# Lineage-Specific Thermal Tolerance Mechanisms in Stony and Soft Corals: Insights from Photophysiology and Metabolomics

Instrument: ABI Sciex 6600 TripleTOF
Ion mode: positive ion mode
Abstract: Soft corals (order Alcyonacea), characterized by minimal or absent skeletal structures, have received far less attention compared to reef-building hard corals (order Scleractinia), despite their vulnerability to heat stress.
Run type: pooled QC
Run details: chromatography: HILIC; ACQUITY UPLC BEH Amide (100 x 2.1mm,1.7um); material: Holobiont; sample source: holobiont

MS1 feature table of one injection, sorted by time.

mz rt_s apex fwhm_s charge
256.263 77 1.2e7 9 1
598.429 77 8.0e6 17 1
512.188 77 5.6e6 15 1
277.180 77 3.7e6 7 -
137.082 77 3.1e6 90 -
756.577 77 1.9e6 9 -
107.060 77 1.8e6 98 -
243.098 77 1.5e6 11 -
762.621 77 1.5e6 6 -
224.093 77 1.3e6 20 -
160.062 77 9.7e5 7 -
758.593 78 5.6e6 8 1
185.092 78 4.8e6 6 -
760.608 78 4.0e6 7 1
154.123 78 3.5e6 100 -
285.242 78 1.6e6 7 -
178.134 78 1.5e6 30 -
190.134 78 1.4e6 49 -
226.071 78 1.4e6 5 -
539.289 78 1.2e6 9 -
300.290 78 2.9e6 8 -
333.129 78 2.3e6 9 -
400.415 78 1.9e6 9 -
105.070 78 1.6e6 4 -
152.082 78 1.5e6 93 -
165.077 78 1.4e6 11 -
497.224 78 1.2e6 18 -
730.562 79 6.6e6 9 1
386.399 79 5.8e6 9 1
584.414 79 4.4e6 15 1
784.525 79 3.2e6 12 1
565.244 79 2.8e6 6 -
305.245 79 1.6e6 8 -
179.093 79 1.1e6 8 -
732.577 80 8.1e6 9 1
764.640 80 6.8e6 7 1
782.509 80 3.7e6 13 1
562.431 80 3.1e6 15 -
170.092 80 1.2e6 4 -
113.082 80 1.2e6 8 -
734.593 80 9.7e6 7 1
544.387 80 8.8e6 7 2
283.175 80 2.5e6 7 -
436.135 80 1.6e6 13 -
314.277 80 1.5e6 10 -
574.432 80 1.4e6 11 -
792.590 80 1.2e6 11 -
216.099 80 1.1e6 14 -
557.245 80 1.1e6 6 -
225.113 80 1.1e6 7 -
751.304 80 1.0e6 7 -
736.607 81 4.5e6 7 1
396.140 81 3.0e6 13 -
397.125 81 1.9e6 11 -
586.372 81 1.6e6 13 -
347.145 81 1.6e6 12 -
191.104 81 1.2e6 5 -
286.310 81 1.0e6 4 -
472.193 81 1.0e6 6 -
548.416 82 1.2e7 15 1
738.624 82 5.4e6 8 1
187.072 82 3.1e6 11 -
163.123 82 1.4e6 63 -
365.134 82 1.1e6 6 -
125.082 82 9.1e6 88 -
706.562 82 3.9e6 9 1
139.058 82 1.5e6 16 -
209.048 82 1.4e6 5 -
424.171 82 1.1e6 9 -
165.139 82 9.8e5 5 -
710.593 83 6.9e6 8 1
429.150 83 6.2e6 11 1
202.109 83 2.7e6 82 -
300.202 83 1.9e6 5 -
990.577 83 1.2e6 9 -
84.064 83 1.1e6 5 -
88.514 84 4.9e6 15 -
704.546 84 2.3e6 7 -
335.222 84 6.8e6 12 -
708.577 84 3.7e6 8 1
151.098 84 2.5e6 81 -
547.404 84 1.8e6 10 -
291.195 84 1.6e6 9 -
151.087 84 1.1e6 4 -
331.284 84 1.0e6 7 -
317.211 85 7.7e6 8 1
591.260 85 1.2e6 3 -
681.290 85 1.0e6 3 -
974.582 86 1.0e7 31 1
571.401 86 6.0e6 16 1
566.401 86 5.3e6 9 2
979.538 86 2.4e6 33 1
682.562 86 2.3e6 9 1
334.295 86 2.0e6 10 -
704.225 86 1.4e6 42 -
556.382 86 1.4e6 12 -
229.082 86 1.3e6 6 -
430.190 86 1.2e6 11 -
399.140 86 1.1e6 10 -
887.555 86 1.1e6 16 -
684.578 86 7.8e6 7 1
972.568 86 7.7e6 30 1
88.514 86 5.2e6 10 -
88.956 86 4.4e6 7 -
846.585 86 2.4e6 27 1
316.321 86 1.8e6 3 -
319.114 86 1.6e6 7 -
533.371 86 1.4e6 13 -
149.107 86 1.3e6 43 -
779.299 86 1.2e6 9 -
626.219 86 1.2e6 7 -
211.098 86 1.2e6 9 -
790.573 86 1.1e6 6 -
636.470 86 1.1e6 3 -
751.304 86 9.9e5 5 -
123.092 87 7.4e6 90 -
774.549 87 4.8e6 8 1
780.591 87 2.5e6 49 -
126.103 87 1.9e6 90 -
114.091 87 1.8e6 97 -
283.129 87 1.4e6 17 -
952.596 87 1.3e6 25 -
765.283 87 1.0e6 7 -
572.504 87 1.3e7 7 1
948.567 87 7.6e6 33 -
554.493 87 5.7e6 6 1
946.552 87 5.1e6 33 -
752.564 87 4.4e6 10 1
976.591 87 2.2e6 36 -
126.091 87 1.8e6 53 -
126.066 87 1.8e6 80 -
954.558 87 1.4e6 12 -
333.206 87 1.1e6 5 -
656.546 88 1.2e7 7 1
734.557 88 1.1e7 7 1
285.221 88 1.1e6 15 -
309.108 88 1.0e6 8 -
472.193 89 9.7e5 3 -
377.305 89 1.1e7 6 1
395.316 89 9.6e6 6 1
720.541 89 6.5e6 8 1
588.414 89 4.6e6 9 -
175.087 89 2.1e6 20 -
118.061 89 1.6e6 4 -
359.294 89 1.5e6 5 -
415.135 89 1.4e6 14 -
791.318 89 1.4e6 20 -
558.488 90 5.4e6 7 1
947.557 90 2.9e6 31 -
760.532 90 2.5e6 7 1
540.478 90 1.7e6 6 -
949.571 91 4.5e6 31 1
403.284 91 4.3e6 8 1
139.098 91 3.3e6 86 -
375.214 91 2.1e6 9 -
370.259 91 1.8e6 7 -
738.550 91 1.6e6 6 -
469.194 91 1.3e6 3 -
930.557 91 1.3e6 16 -
216.099 91 1.2e6 18 -
825.607 91 1.1e6 20 -
298.103 91 1.0e6 7 -
582.364 92 1.8e6 5 -
327.201 92 1.6e6 9 -
372.347 92 1.4e6 22 -
722.551 92 1.1e6 5 -
166.109 92 9.9e5 15 -
588.915 92 2.7e6 9 -
956.571 92 1.8e6 9 -
297.145 92 1.7e6 20 -
191.154 92 1.2e6 13 -
636.471 92 1.1e6 10 -
403.161 93 2.8e6 19 -
356.134 93 2.0e6 17 -
344.228 93 1.6e6 11 -
401.169 93 1.4e6 14 -
323.087 93 1.4e6 19 -
202.134 93 1.1e6 10 -
936.372 93 1.0e6 5 -
821.575 93 3.0e6 29 -
111.055 93 2.5e6 139 -
147.067 93 1.1e6 13 -
256.130 93 1.0e6 7 -
126.078 94 9.9e6 94 -
505.340 94 9.8e6 15 1
73.076 94 4.3e6 94 -
164.118 94 2.4e6 86 -
242.284 94 2.2e6 48 -
135.092 94 2.1e6 81 -
184.087 94 1.8e6 71 -
240.124 94 1.5e6 48 -
337.274 94 1.5e6 9 -
175.123 94 1.3e6 23 -
371.219 95 1.1e7 11 1
89.068 95 3.8e6 11 -
478.329 95 3.8e6 9 1
101.071 95 3.3e6 99 -
633.451 95 1.9e6 34 -
635.256 95 1.2e6 16 -
812.295 95 1.1e6 9 -
